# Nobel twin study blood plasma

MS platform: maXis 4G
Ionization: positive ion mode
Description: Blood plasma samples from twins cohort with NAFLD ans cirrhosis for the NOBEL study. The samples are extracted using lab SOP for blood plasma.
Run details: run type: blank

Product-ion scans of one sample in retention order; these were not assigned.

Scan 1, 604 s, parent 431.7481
184.0743 ... 999
181.0259 ... 204
290.0796 ... 196
189.0024 ... 171
271.0988 ... 169
215.0166 ... 146
125.0004 ... 142
140.9856 ... 140
193.0060 ... 138
239.0486 ... 132
269.0617 ... 124
155.0150 ... 119
159.0159 ... 113
142.9805 ... 111
269.0838 ... 111
311.3065 ... 111
217.0224 ... 109
255.0376 ... 109
86.0951 ... 101
197.0005 ... 99
378.7552 ... 99
419.2617 ... 99

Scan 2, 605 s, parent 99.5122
97.0082 ... 999
88.0049 ... 492
89.0004 ... 187
79.9974 ... 145
93.0016 ... 129
78.9991 ... 92

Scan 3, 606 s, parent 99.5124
97.0092 ... 999
88.0028 ... 406
98.0083 ... 332
89.0935 ... 158
78.9968 ... 115

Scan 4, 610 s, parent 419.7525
367.1969 ... 999
184.0768 ... 490
86.0977 ... 485
125.0003 ... 386
368.1972 ... 284
337.1645 ... 220
389.2559 ... 217
229.0519 ... 171
389.7734 ... 164
184.9882 ... 161
167.0184 ... 146
163.0146 ... 143
239.0508 ... 135
341.1885 ... 130
181.0522 ... 128
184.1385 ... 128
214.0093 ... 128
235.0775 ... 125
340.0830 ... 125
201.0019 ... 123
166.9953 ... 120
239.0298 ... 120

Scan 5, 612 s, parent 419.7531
367.1972 ... 999
368.2030 ... 303
184.0721 ... 288
86.0942 ... 241
195.0666 ... 133
372.7750 ... 126
95.0848 ... 117
337.1671 ... 117
168.9938 ... 109
339.2262 ... 109
389.2502 ... 109
136.9996 ... 106
387.2047 ... 106
419.7493 ... 106
338.1755 ... 100
334.3129 ... 97
142.9793 ... 93
176.9856 ... 93
205.1549 ... 93
206.9995 ... 91
253.0653 ... 91
291.0793 ... 91

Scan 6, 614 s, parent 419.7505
367.1939 ... 999
184.0744 ... 284
125.0012 ... 272
86.0948 ... 251
133.1023 ... 194
337.1736 ... 187
339.1628 ... 170
155.0101 ... 166
163.0129 ... 135
174.9852 ... 135
198.0405 ... 130
371.2556 ... 123
417.3472 ... 123
148.9871 ... 111
266.0004 ... 111
260.9962 ... 109
331.2177 ... 109
211.0193 ... 107
162.0219 ... 104
357.1950 ... 104
178.0131 ... 99
390.2461 ... 97

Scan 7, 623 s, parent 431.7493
184.0722 ... 999
163.0170 ... 570
382.1698 ... 512
140.9837 ... 296
86.0974 ... 293
176.9969 ... 274
185.0816 ... 269
189.0109 ... 229
174.9913 ... 226
245.0836 ... 218
275.0629 ... 216
215.0237 ... 213
155.0009 ... 208
263.0586 ... 208
419.2624 ... 208
211.0248 ... 202
181.0231 ... 200
152.9855 ... 195
186.9920 ... 189
198.9984 ... 189
258.0895 ... 186
223.0215 ... 184

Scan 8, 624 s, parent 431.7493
184.0733 ... 999
86.0962 ... 276
124.9989 ... 203
167.0014 ... 132
194.9957 ... 130
215.0222 ... 123
190.9982 ... 122
419.2538 ... 111
189.0045 ... 106
278.0805 ... 105
231.0691 ... 102
211.0239 ... 98
229.0329 ... 94
163.0170 ... 89
397.6997 ... 89
130.9996 ... 87
275.0542 ... 87
185.0725 ... 84
212.0361 ... 83
170.9950 ... 81
241.0334 ... 81
87.1000 ... 78

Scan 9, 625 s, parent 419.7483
367.1943 ... 999
184.0698 ... 513
337.1687 ... 255
297.1262 ... 240
339.1670 ... 237
225.0436 ... 200
334.1712 ... 200
180.9604 ... 180
124.9996 ... 177
389.7723 ... 171
179.0174 ... 168
123.1190 ... 165
199.0317 ... 165
181.1594 ... 156
281.0833 ... 153
368.1938 ... 151
365.1880 ... 148
163.0163 ... 142
289.1528 ... 142
191.0340 ... 133
210.0070 ... 133
224.0444 ... 127

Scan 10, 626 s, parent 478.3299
478.3338 ... 999
363.1856 ... 271
305.2411 ... 210
177.1272 ... 206
138.0637 ... 178
407.1912 ... 178
152.0369 ... 170
251.0414 ... 166
167.0057 ... 162
225.0809 ... 154
86.0992 ... 150
306.9069 ... 146
388.2058 ... 146
475.2616 ... 146
191.0113 ... 142
212.8837 ... 142
234.1110 ... 142
328.1019 ... 142
329.2302 ... 142
120.0876 ... 129
179.0665 ... 129
381.2421 ... 129

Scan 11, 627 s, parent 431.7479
184.0724 ... 999
125.0003 ... 483
140.9875 ... 471
86.0962 ... 405
163.0131 ... 321
191.0011 ... 314
215.0402 ... 234
205.0190 ... 214
166.9998 ... 208
205.0585 ... 206
382.1637 ... 201
185.0781 ... 199
189.0065 ... 197
180.9830 ... 191
212.0295 ... 189
217.0309 ... 189
385.1697 ... 179
219.0770 ... 175
261.0490 ... 173
157.0163 ... 171
199.0266 ... 171
251.0550 ... 169

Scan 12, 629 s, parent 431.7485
184.0731 ... 999
86.0955 ... 364
170.9956 ... 204
211.0259 ... 195
124.9993 ... 182
163.0148 ... 171
191.0005 ... 171
216.0421 ... 119
148.9895 ... 118
385.1671 ... 115
142.9990 ... 112
180.9786 ... 110
209.0063 ... 101
171.9970 ... 100
122.9716 ... 98
87.0967 ... 97
181.0216 ... 97
174.9991 ... 96
376.1978 ... 94
167.0078 ... 92
157.0142 ... 88
203.0315 ... 87

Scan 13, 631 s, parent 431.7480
184.0737 ... 999
86.0953 ... 356
124.9993 ... 184
211.0187 ... 180
189.0077 ... 176
385.1634 ... 157
225.0183 ... 151
154.9647 ... 144
280.0558 ... 136
215.0341 ... 134
231.0724 ... 131
263.0621 ... 127
219.0246 ... 125
382.1776 ... 121
217.0527 ... 119
210.0006 ... 115
172.9919 ... 112
249.0398 ... 110
290.0817 ... 110
186.0858 ... 108
203.0219 ... 108
185.0106 ... 104

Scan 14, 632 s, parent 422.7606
367.1957 ... 999
184.0761 ... 430
86.0986 ... 216
125.0021 ... 189
174.9967 ... 169
163.0196 ... 162
337.1649 ... 158
420.2932 ... 149
313.2010 ... 142
385.7601 ... 138
422.7606 ... 136
385.2112 ... 122
274.9822 ... 100
87.0973 ... 96
125.9765 ... 93
200.0681 ... 93
315.1974 ... 93
223.0212 ... 91
107.0837 ... 87
199.0396 ... 85
145.0153 ... 82
332.2190 ... 82

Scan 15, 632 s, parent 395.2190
367.2020 ... 999
349.1883 ... 745
184.0754 ... 523
174.9884 ... 440
372.2121 ... 400
156.9781 ... 385
331.1767 ... 369
313.1694 ... 349
187.0090 ... 293
173.0092 ... 281
368.2189 ... 258
369.1913 ... 258
158.9692 ... 254
177.0058 ... 254
191.0003 ... 230
132.9944 ... 218
177.0894 ... 214
143.0130 ... 206
317.1823 ... 206
201.0432 ... 202
257.1070 ... 198
260.2356 ... 174

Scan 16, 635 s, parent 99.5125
97.0090 ... 999
88.0038 ... 699
89.0025 ... 329
98.0093 ... 240
78.9984 ... 225
79.9959 ... 208
76.9290 ... 36

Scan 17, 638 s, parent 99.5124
97.0084 ... 999
88.0048 ... 455
89.0028 ... 131
98.0060 ... 119
78.9963 ... 58

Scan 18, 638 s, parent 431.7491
184.0741 ... 999
189.0079 ... 392
124.9994 ... 305
86.0975 ... 291
168.0087 ... 287
170.9969 ... 231
163.0127 ... 227
209.0121 ... 225
190.9996 ... 214
419.2568 ... 202
205.0142 ... 200
231.0242 ... 191
237.0441 ... 191
385.1666 ... 182
223.0313 ... 178
185.0116 ... 169
95.0848 ... 158
233.0807 ... 158
167.0014 ... 156
191.0329 ... 156
275.0582 ... 156
285.1160 ... 151

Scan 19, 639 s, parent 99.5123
97.0101 ... 999
88.0039 ... 578
98.0055 ... 337
78.9993 ... 155
91.0112 ... 82
84.9929 ... 60
79.9925 ... 58

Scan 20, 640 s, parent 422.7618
367.1948 ... 999
184.0740 ... 795
368.2013 ... 545
86.0980 ... 277
191.0428 ... 277
419.2563 ... 265
163.0159 ... 229
231.0331 ... 184
337.1683 ... 180
421.1617 ... 171
143.9804 ... 165
190.9994 ... 162
421.2347 ... 160
223.0978 ... 156
420.7343 ... 156
109.0999 ... 147
413.2609 ... 147
81.0730 ... 144
255.2443 ... 135
351.1530 ... 126
361.2977 ... 126
142.9797 ... 120

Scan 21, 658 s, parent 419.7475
184.0737 ... 999
86.0964 ... 545
153.0223 ... 379
189.0049 ... 312
225.0302 ... 270
361.1624 ... 257
209.0468 ... 254
240.0984 ... 224
253.0658 ... 212
339.1621 ... 212
334.1841 ... 209
199.0365 ... 206
174.9898 ... 197
200.9995 ... 182
329.2132 ... 179
184.9949 ... 173
223.9978 ... 164
193.0308 ... 160
250.0469 ... 160
417.2716 ... 160
142.9803 ... 154
336.1800 ... 154

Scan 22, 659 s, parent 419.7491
184.0752 ... 999
86.0952 ... 601
163.0123 ... 562
125.0012 ... 544
188.0102 ... 327
358.1722 ... 316
181.0212 ... 277
130.9987 ... 267
140.9860 ... 260
211.0263 ... 252
240.1008 ... 238
251.0480 ... 238
258.0012 ... 235
166.0595 ... 228
337.1629 ... 224
263.0562 ... 199
295.1904 ... 199
95.0852 ... 195
189.0025 ... 188
387.7572 ... 188
182.9961 ... 185
337.1834 ... 174

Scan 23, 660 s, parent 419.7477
184.0741 ... 999
86.0959 ... 439
361.1644 ... 318
181.0242 ... 273
229.0366 ... 196
358.1760 ... 165
367.1908 ... 164
124.9980 ... 155
163.0155 ... 151
337.1635 ... 135
121.1028 ... 131
191.0371 ... 131
189.0200 ... 122
151.0040 ... 108
178.9908 ... 106
223.0251 ... 106
165.9870 ... 104
263.0573 ... 102
277.0727 ... 102
188.0113 ... 101
363.1697 ... 101
240.1383 ... 97

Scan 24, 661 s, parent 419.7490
184.0736 ... 999
163.0169 ... 417
86.0959 ... 392
124.9988 ... 305
361.1609 ... 304
140.9866 ... 249
229.0281 ... 215
201.0205 ... 201
362.1761 ... 192
122.9723 ... 142
363.1743 ... 132
189.0058 ... 131
225.0398 ... 131
168.9854 ... 129
205.0113 ... 129
181.0145 ... 126
176.9940 ... 120
358.1656 ... 120
379.2798 ... 115
165.9864 ... 109
209.0962 ... 109
241.0340 ... 109

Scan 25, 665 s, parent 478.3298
478.3249 ... 999
86.0960 ... 427
184.0793 ... 289
79.0566 ... 250
259.2243 ... 250
446.7053 ... 250
163.0090 ... 223
197.0775 ... 223
199.0019 ... 217
196.0185 ... 197
402.0370 ... 197
419.7431 ... 197
243.2429 ... 191
279.1216 ... 177
373.1603 ... 171
97.0644 ... 158
285.1502 ... 151
308.1013 ... 145
172.9832 ... 138
298.0068 ... 138
223.0592 ... 131
272.8396 ... 131

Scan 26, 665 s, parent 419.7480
184.0725 ... 999
163.0159 ... 604
361.1687 ... 566
125.0002 ... 331
223.0243 ... 323
229.0374 ... 311
86.0958 ... 302
358.1708 ... 283
140.9839 ... 238
211.0261 ... 230
203.0183 ... 227
181.0277 ... 217
225.0451 ... 199
185.0110 ... 184
265.0765 ... 170
231.0346 ... 165
252.0632 ... 154
189.0069 ... 153
173.0078 ... 147
362.1835 ... 147
205.0538 ... 142
195.0407 ... 135

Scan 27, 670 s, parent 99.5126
97.0095 ... 999
88.0043 ... 695
78.9997 ... 253
98.0070 ... 76
89.9536 ... 61
92.9471 ... 47
79.9986 ... 33
84.9469 ... 33

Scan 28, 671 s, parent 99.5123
97.0099 ... 999
98.0062 ... 368
88.0039 ... 284
78.9990 ... 121
88.0222 ... 67
79.9966 ... 61
89.0028 ... 54
81.1140 ... 45

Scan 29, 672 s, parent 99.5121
97.0096 ... 999
88.0035 ... 406
98.0049 ... 275
78.9987 ... 160
88.9994 ... 128
97.0509 ... 61
92.9556 ... 34

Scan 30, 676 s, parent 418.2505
184.0758 ... 999
86.0955 ... 518
163.0149 ... 415
361.1690 ... 386
358.1738 ... 348
229.0355 ... 200
124.9999 ... 197
177.0172 ... 191
265.0705 ... 161
140.9832 ... 159
225.0405 ... 157
166.0640 ... 156
184.9864 ... 151
185.0126 ... 148
359.1728 ... 147
166.9958 ... 143
223.0286 ... 140
189.0051 ... 128
191.0058 ... 120
153.0227 ... 113
211.0291 ... 113
224.0352 ... 111

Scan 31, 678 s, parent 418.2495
184.0736 ... 999
163.0145 ... 800
86.0961 ... 496
358.1717 ... 476
125.0005 ... 453
361.1670 ... 389
153.0200 ... 259
225.0428 ... 256
185.0125 ... 207
169.0140 ... 204
181.0269 ... 204
211.0283 ... 200
229.0390 ... 187
130.9988 ... 184
148.9922 ... 176
168.9826 ... 173
203.0206 ... 170
155.0037 ... 165
199.0042 ... 155
140.9869 ... 141
152.9821 ... 140
263.0597 ... 138

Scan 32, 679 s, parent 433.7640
184.0727 ... 999
124.9985 ... 292
86.0961 ... 222
263.0577 ... 216
361.1709 ... 216
167.0059 ... 195
152.0193 ... 193
155.0070 ... 150
169.0089 ... 138
163.0141 ... 135
266.0741 ... 127
358.1653 ... 125
184.9832 ... 123
353.2070 ... 116
204.0127 ... 110
267.0905 ... 102
203.0171 ... 97
428.3047 ... 97
343.1929 ... 93
113.9796 ... 89
123.1188 ... 89
186.9916 ... 89

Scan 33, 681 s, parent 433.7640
184.0738 ... 999
86.0972 ... 408
125.0011 ... 398
197.0097 ... 269
111.0817 ... 195
154.9682 ... 195
179.0399 ... 173
363.1630 ... 164
186.9883 ... 159
207.0145 ... 159
251.0475 ... 151
159.0009 ... 149
163.0151 ... 149
189.0065 ... 149
211.0618 ... 149
203.0246 ... 147
361.1646 ... 147
185.0023 ... 144
241.0290 ... 142
215.0142 ... 137
155.0043 ... 134
167.0033 ... 130

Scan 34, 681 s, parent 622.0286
622.0288 ... 999
540.0067 ... 119
393.9689 ... 99
269.9399 ... 89
541.0148 ... 85
184.0746 ... 81
558.0103 ... 81
477.9909 ... 69
415.9762 ... 58
245.9447 ... 55
267.9400 ... 53
311.9522 ... 46
331.9660 ... 45
391.1159 ... 39
289.9482 ... 35
227.9273 ... 35
619.3951 ... 33
164.9650 ... 32
431.1945 ... 32
314.9501 ... 32
165.1607 ... 30
247.9321 ... 30

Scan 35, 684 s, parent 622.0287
622.0311 ... 999
540.0106 ... 180
289.9417 ... 94
393.9665 ... 70
558.0091 ... 52
349.9719 ... 51
243.9454 ... 49
351.9616 ... 49
212.9135 ... 46
246.9175 ... 44
133.0881 ... 43
413.9768 ... 43
267.9444 ... 40
269.9375 ... 39
331.9482 ... 38
266.9193 ... 36
227.9234 ... 35
476.0760 ... 35
394.9500 ... 34
455.2144 ... 33
309.9440 ... 31
456.0057 ... 29

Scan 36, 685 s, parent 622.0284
622.0283 ... 999
558.0143 ... 105
331.9535 ... 87
540.0065 ... 84
393.9668 ... 78
227.9244 ... 75
210.9209 ... 63
620.4131 ... 52
413.9701 ... 50
309.9494 ... 49
371.9753 ... 46
245.9415 ... 40
182.0921 ... 38
475.9979 ... 37
166.0898 ... 35
200.1385 ... 35
250.9163 ... 34
212.9172 ... 34
265.9543 ... 33
226.9786 ... 31
247.9363 ... 31
272.9349 ... 31

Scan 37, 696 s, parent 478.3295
478.3334 ... 999
419.2484 ... 226
476.3245 ... 211
163.0132 ... 165
228.0649 ... 157
391.0090 ... 134
86.0974 ... 130
210.9211 ... 122
370.0379 ... 122
184.0707 ... 119
185.0685 ... 119
216.9395 ... 119
429.1527 ... 115
295.1037 ... 111
207.0474 ... 92
453.9309 ... 88
258.1069 ... 80
378.2058 ... 77
459.2773 ... 69
123.0382 ... 65
388.1446 ... 61
454.2263 ... 61

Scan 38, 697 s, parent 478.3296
478.3345 ... 999
86.0970 ... 112
212.9982 ... 99
239.2335 ... 88
99.0799 ... 87
283.0428 ... 85
124.9985 ... 76
181.0226 ... 76
457.3340 ... 76
193.0059 ... 70
334.1827 ... 67
85.0835 ... 65
119.0855 ... 65
353.0315 ... 65
155.1821 ... 63
322.0197 ... 63
448.7039 ... 61
235.0359 ... 60
273.0942 ... 58
476.7285 ... 58
123.0804 ... 56
127.0029 ... 56

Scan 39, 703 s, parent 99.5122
97.0097 ... 999
88.0038 ... 341
98.0059 ... 202
89.0010 ... 172
80.0490 ... 124
77.9374 ... 106
91.9885 ... 89
78.9968 ... 81

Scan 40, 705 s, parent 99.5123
97.0091 ... 999
88.0052 ... 341
83.9989 ... 179
89.0023 ... 165
98.0079 ... 88

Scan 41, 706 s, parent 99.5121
97.0084 ... 999
88.0055 ... 407
98.0064 ... 231
78.9991 ... 219
83.9947 ... 148
88.9687 ... 79
89.0011 ... 65

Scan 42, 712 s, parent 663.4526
663.4581 ... 999
607.3893 ... 941
495.2639 ... 506
439.2005 ... 500
327.0752 ... 437
551.3215 ... 416
383.1449 ... 331
608.3882 ... 295
552.3522 ... 198
496.2682 ... 183
439.2416 ... 181
607.4347 ... 112
329.0901 ... 103
609.3922 ... 90
184.0673 ... 86
251.0461 ... 84
541.3624 ... 84
367.3308 ... 82
607.3408 ... 82
328.0859 ... 75
661.5655 ... 73
440.2098 ... 71

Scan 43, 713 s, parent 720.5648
184.0741 ... 999
185.0789 ... 159
720.5702 ... 149
663.4418 ... 61
124.9993 ... 54
439.2040 ... 37
86.0976 ... 35
577.5181 ... 35
282.2759 ... 29
578.5163 ... 27
495.2615 ... 25
328.0812 ... 23
608.3871 ... 22
576.5349 ... 22
104.1080 ... 21

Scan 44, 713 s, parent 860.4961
184.0725 ... 999
860.4919 ... 206
283.9968 ... 203
268.0009 ... 173
502.3320 ... 124
185.0793 ... 87
575.5018 ... 81
759.5792 ... 80
86.0979 ... 78
503.3410 ... 76
304.0102 ... 73
282.0050 ... 70
758.6091 ... 65
284.9975 ... 59
281.9874 ... 57
478.3339 ... 54
685.4411 ... 54
306.0076 ... 54
576.4988 ... 54
578.2559 ... 54
265.9848 ... 53
713.3994 ... 53

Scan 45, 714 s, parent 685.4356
685.4359 ... 999
184.0734 ... 673
578.3529 ... 179
121.1040 ... 168
248.1369 ... 154
254.1893 ... 150
494.5583 ... 150
337.1713 ... 140
672.4236 ... 140
95.0839 ... 136
111.0793 ... 136
277.2261 ... 132
477.1715 ... 132
213.9921 ... 125
448.1143 ... 125
587.5167 ... 118
111.1182 ... 115
367.3538 ... 115
429.1013 ... 115
184.0290 ... 111
496.2852 ... 107
636.9732 ... 107

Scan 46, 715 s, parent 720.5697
184.0739 ... 999
124.9992 ... 100
185.0737 ... 94
663.4511 ... 87
439.2059 ... 67
495.2706 ... 61
664.4527 ... 40
86.0965 ... 36
717.5825 ... 36
577.5253 ... 33
552.3248 ... 27
718.5403 ... 26
685.4310 ... 25
138.0388 ... 24
578.5200 ... 24
579.5186 ... 24
718.5972 ... 23
383.1447 ... 23
328.0818 ... 22

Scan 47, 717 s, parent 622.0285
622.0281 ... 999
540.0087 ... 106
393.9705 ... 68
121.0159 ... 55
243.9386 ... 51
245.9341 ... 38
477.9865 ... 36
274.9272 ... 35
196.9577 ... 34
212.9203 ... 32
619.3979 ... 32
206.1280 ... 31
413.9742 ... 30
246.9231 ... 29
210.9228 ... 28
310.9329 ... 28
475.9914 ... 27
289.9440 ... 26
103.0653 ... 26
287.9502 ... 26
414.9546 ... 25
201.0074 ... 25

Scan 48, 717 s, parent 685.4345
685.4312 ... 999
184.0711 ... 636
86.0971 ... 140
195.0974 ... 117
551.3490 ... 115
263.2381 ... 109
575.3868 ... 97
297.0767 ... 94
245.0068 ... 89
371.0898 ... 83
185.0777 ... 80
429.0854 ... 63
441.1951 ... 60
307.1533 ... 54
311.2994 ... 52
637.3542 ... 31

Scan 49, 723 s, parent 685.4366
685.4382 ... 999
184.0701 ... 106
683.6816 ... 80
226.0440 ... 60
439.2095 ... 48
118.0789 ... 47
371.0921 ... 44
683.5333 ... 44
114.1391 ... 43
124.9991 ... 41
623.6452 ... 37
86.0965 ... 36
223.0654 ... 32
295.1176 ... 32
295.1447 ... 31
374.2799 ... 30
359.0297 ... 29
193.0002 ... 28
440.2088 ... 27
669.4843 ... 27
683.4010 ... 27
165.0565 ... 26

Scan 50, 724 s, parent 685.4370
685.4380 ... 999
184.0719 ... 290
223.0663 ... 56
247.1716 ... 40
655.0859 ... 34
183.0656 ... 33
205.9915 ... 33
664.5977 ... 32
210.0780 ... 30
445.1363 ... 29
188.9854 ... 28
440.1817 ... 25
459.2781 ... 25
478.3356 ... 25
260.1516 ... 23
680.7471 ... 23
497.2665 ... 22
639.9813 ... 21
433.2882 ... 19
674.3102 ... 19
194.9921 ... 16
616.7140 ... 16

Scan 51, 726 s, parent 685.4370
685.4367 ... 999
184.0720 ... 123
441.2009 ... 35
206.0922 ... 34
552.3277 ... 32
281.1362 ... 31
153.0828 ... 28
355.0711 ... 26
463.2589 ... 26
185.0667 ... 25
446.1157 ... 24
683.3441 ... 24
335.1939 ... 20
639.3263 ... 19
439.1956 ... 19
521.2971 ... 19
621.5569 ... 19
454.2377 ... 18
495.2686 ... 17
281.0647 ... 17
677.5873 ... 17
359.0418 ... 16

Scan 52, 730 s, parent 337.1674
321.3217 ... 999
337.1655 ... 999
109.0998 ... 688
144.9702 ... 639
201.8556 ... 639
259.8624 ... 606
83.0851 ... 590
185.0135 ... 590
303.2995 ... 590
142.1188 ... 557
191.0349 ... 540
97.0993 ... 524
127.1090 ... 524
184.0750 ... 524
123.1188 ... 508
167.1416 ... 508
181.0838 ... 475
151.1486 ... 442
175.1046 ... 442
263.1239 ... 410
215.0241 ... 360
206.1185 ... 311

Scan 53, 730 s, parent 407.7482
337.1688 ... 999
184.0727 ... 895
86.0968 ... 630
407.7487 ... 443
339.1656 ... 422
189.0045 ... 348
239.0549 ... 308
185.0097 ... 305
124.9999 ... 269
171.0314 ... 236
174.9896 ... 210
338.1775 ... 207
225.0443 ... 193
163.0173 ... 174
143.0021 ... 165
334.1709 ... 162
181.0516 ... 158
140.9957 ... 155
181.0268 ... 155
195.0664 ... 153
213.0176 ... 123
199.0026 ... 119

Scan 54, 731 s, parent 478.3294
478.3329 ... 999
363.1643 ... 126
163.0140 ... 118
124.0859 ... 103
387.0221 ... 103
334.0426 ... 98
124.9970 ... 92
227.0410 ... 92
461.2774 ... 85
86.0955 ... 82
189.0537 ... 80
401.9167 ... 80
179.1024 ... 77
339.1418 ... 77
419.2354 ... 77
339.1675 ... 74
406.3092 ... 74
93.0706 ... 62
223.0347 ... 59
337.1684 ... 56
463.4681 ... 54

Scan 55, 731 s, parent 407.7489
184.0742 ... 999
337.1658 ... 955
125.0009 ... 450
86.0952 ... 351
339.1624 ... 343
189.0059 ... 338
163.0144 ... 237
335.1491 ... 187
203.0221 ... 176
262.2554 ... 148
227.0382 ... 135
213.0402 ... 125
239.0559 ... 124
142.9998 ... 120
334.1675 ... 118
156.9798 ... 102
257.9963 ... 102
193.0565 ... 100
179.0329 ... 98
260.0018 ... 98
172.9913 ... 97
170.9957 ... 94

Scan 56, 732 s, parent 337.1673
337.1639 ... 999
187.9934 ... 736
276.8218 ... 666
321.3176 ... 648
201.1703 ... 631
174.9888 ... 614
319.1931 ... 596
267.0918 ... 561
165.0177 ... 543
218.0400 ... 543
281.1190 ... 543
249.1137 ... 526
186.9795 ... 473
233.0784 ... 368
215.0374 ... 315
303.3130 ... 315
188.0473 ... 263

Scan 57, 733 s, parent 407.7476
337.1654 ... 999
184.0742 ... 807
339.1609 ... 298
86.0957 ... 236
163.0167 ... 205
189.0046 ... 181
338.1789 ... 171
199.0041 ... 168
140.9854 ... 167
264.2704 ... 161
185.0127 ... 155
407.7473 ... 134
262.2537 ... 128
173.0274 ... 105
340.1617 ... 99
167.0143 ... 94
124.9987 ... 91
170.9998 ... 86
241.0570 ... 86
242.0061 ... 83
335.1514 ... 83
225.0436 ... 79

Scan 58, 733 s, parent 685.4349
685.4361 ... 999
184.0733 ... 49
285.0089 ... 29
440.2029 ... 29
250.9783 ... 26
174.9919 ... 24
183.2172 ... 23
326.1196 ... 23
199.1896 ... 20
321.3152 ... 19
151.0985 ... 19
359.0418 ... 17
223.0672 ... 16
362.0120 ... 15
585.6859 ... 15
298.0748 ... 15
430.0841 ... 15
119.9553 ... 14
496.2700 ... 14
267.1209 ... 13
343.0285 ... 13
647.0167 ... 13

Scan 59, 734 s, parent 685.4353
685.4351 ... 999
184.0728 ... 46
429.0935 ... 38
355.0699 ... 30
254.2550 ... 28
356.0828 ... 27
665.4485 ... 26
664.4854 ... 21
207.0383 ... 20
224.0647 ... 18
162.0225 ... 18
267.0885 ... 18
211.1982 ... 18
371.1016 ... 18
239.0891 ... 16
240.9506 ... 16
278.0206 ... 15
682.5557 ... 15
161.1259 ... 15
553.3302 ... 15
561.8995 ... 15
671.6304 ... 15

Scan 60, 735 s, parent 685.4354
685.4346 ... 999
223.0629 ... 57
184.0749 ... 56
355.0674 ... 54
299.0594 ... 35
445.1157 ... 32
372.1015 ... 29
299.0869 ... 29
285.0068 ... 26
297.0802 ... 26
429.0907 ... 25
225.0489 ... 24
587.5552 ... 23
371.0885 ... 22
301.0573 ... 22
264.2066 ... 21
267.9946 ... 21
447.1471 ... 19
299.1833 ... 18
327.0744 ... 17
227.0181 ... 16
117.0930 ... 16
